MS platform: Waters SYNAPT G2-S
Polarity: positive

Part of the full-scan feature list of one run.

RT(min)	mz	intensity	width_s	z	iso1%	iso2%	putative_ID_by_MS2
8.25	641.921	3.0e4	26	-	-	-
8.25	544.660	2.6e4	26	3	84	-
8.25	783.483	2.4e4	37	1	47	-
8.25	611.392	1.9e4	30	-	-	-
8.25	663.935	1.9e4	26	2	82	-
8.25	535.314	1.8e4	21	-	-	-
8.25	559.336	1.7e4	30	3	90	-
8.25	633.407	1.7e4	26	-	-	-
8.25	451.938	1.6e4	21	3	79	-
8.25	655.929	1.6e4	21	-	-	-
8.25	805.498	1.3e4	16	-	-	-
8.25	769.466	1.1e4	12	-	-	-
8.25	637.718	9.4e3	35	-	-	-
8.25	652.059	6.2e3	35	-	-	-
8.31	578.360	2.0e5	12	2	58	-
8.31	600.373	1.6e5	21	2	63	-
8.31	717.446	7.4e4	12	2	77	-
8.31	739.459	5.5e4	21	2	75	-
8.31	500.636	4.4e4	21	3	75	-
8.31	608.364	4.0e4	26	1	30	-
8.31	485.961	3.9e4	12	3	86	-
8.31	597.896	3.8e4	25	-	-	-
8.31	575.882	3.7e4	12	2	69	-
8.31	515.311	3.4e4	21	3	76	-
8.31	761.472	3.2e4	21	2	81	-
8.31	578.683	2.4e4	25	3	92	-
8.31	714.968	2.2e4	12	-	-	-
8.31	593.694	1.9e4	17	3	59	-
8.31	589.381	1.8e4	21	-	-	-
8.31	491.287	1.8e4	14	-	-	-
8.31	736.980	1.7e4	37	-	-	-
8.31	608.035	1.6e4	17	-	-	-
8.31	606.381	1.1e4	21	-	-	-
8.31	623.044	1.1e4	34	-	-	-
8.31	728.464	1.1e4	37	-	-	-
8.31	758.993	1.0e4	21	-	-	-
8.31	655.415	7.8e3	46	-	-	-
8.31	747.952	7.4e3	38	-	-	-
8.31	584.347	7.4e3	38	-	-	-
8.31	771.468	5.7e3	42	-	-	-
8.40	534.335	2.2e5	14	2	53	-
8.40	556.347	1.6e5	26	2	59	-
8.40	673.420	1.5e5	14	2	69	-
8.40	695.433	9.3e4	23	2	64	-
8.40	564.340	4.9e4	17	-	-	-
8.40	670.942	4.5e4	14	2	68	-
8.40	534.658	4.4e4	23	3	83	-
8.40	549.668	3.3e4	17	-	-	-
8.40	471.285	3.2e4	21	3	71	-
8.40	681.411	3.1e4	12	2	56	-
8.40	564.008	2.8e4	30	-	-	-
8.40	692.954	2.7e4	21	2	81	-
8.40	812.502	2.1e4	43	-	-	-
8.40	627.382	1.9e4	23	-	-	-
8.40	550.002	1.6e4	17	-	-	-
8.40	834.517	1.5e4	43	2	75	-
8.40	703.926	1.3e4	38	-	-	-
8.40	642.056	1.3e4	39	3	106	-
8.40	564.677	1.2e4	21	-	-	-
8.40	562.354	1.2e4	34	-	-	-
8.40	656.731	7.5e3	34	3	90	-
8.40	727.442	6.5e3	46	-	-	-
8.40	252.162	5.8e3	34	-	-	-
8.40	274.175	5.0e3	37	-	-	-
8.40	815.496	4.3e3	26	-	-	-
8.40	296.188	3.9e3	35	-	-	-
8.46	629.395	2.3e5	18	2	61	-
8.46	607.381	2.1e5	13	2	63	-
8.46	651.407	1.8e5	14	2	65	-
8.46	490.309	1.5e5	13	2	47	-
8.46	494.322	1.0e5	18	-	-	-
8.46	746.467	8.5e4	13	2	79	-
8.46	768.481	6.1e4	26	2	77	-
8.46	519.983	4.9e4	18	-	-	-
8.46	648.930	4.8e4	26	-	-	-
8.46	790.493	3.7e4	23	2	82	-
8.46	627.418	3.7e4	26	-	-	-
8.46	596.387	3.2e4	13	-	-	-
8.46	618.403	3.0e4	26	-	-	-
8.46	598.031	2.6e4	14	3	103	-
8.46	743.990	2.6e4	30	-	-	-
8.46	583.691	2.5e4	21	-	-	-
8.46	612.706	2.1e4	30	3	94	-
8.46	766.003	1.9e4	26	-	-	-
8.46	638.382	1.3e4	18	1	64	-
8.46	776.472	1.3e4	38	1	44	-
8.46	785.482	1.0e4	44	-	-	-
8.46	653.407	9.7e3	52	-	-	-
8.46	683.416	8.0e3	52	-	-	-
8.46	829.509	7.4e3	39	-	-	-
8.46	281.183	6.5e3	48	-	-	-
8.46	763.504	6.2e3	34	-	-	-
8.46	303.196	5.6e3	43	-	-	-
8.46	230.149	5.0e3	39	-	-	-
8.46	807.527	4.6e3	21	-	-	-
8.54	568.338	2.6e6	13	1	31	-	LPC 22:6, C30H50NO7P [M+H]+
8.54	585.369	2.3e5	25	2	58	-
8.54	702.441	1.6e5	13	2	73	-
8.54	724.455	1.0e5	21	2	72	-
8.54	582.891	5.5e4	25	-	-	-
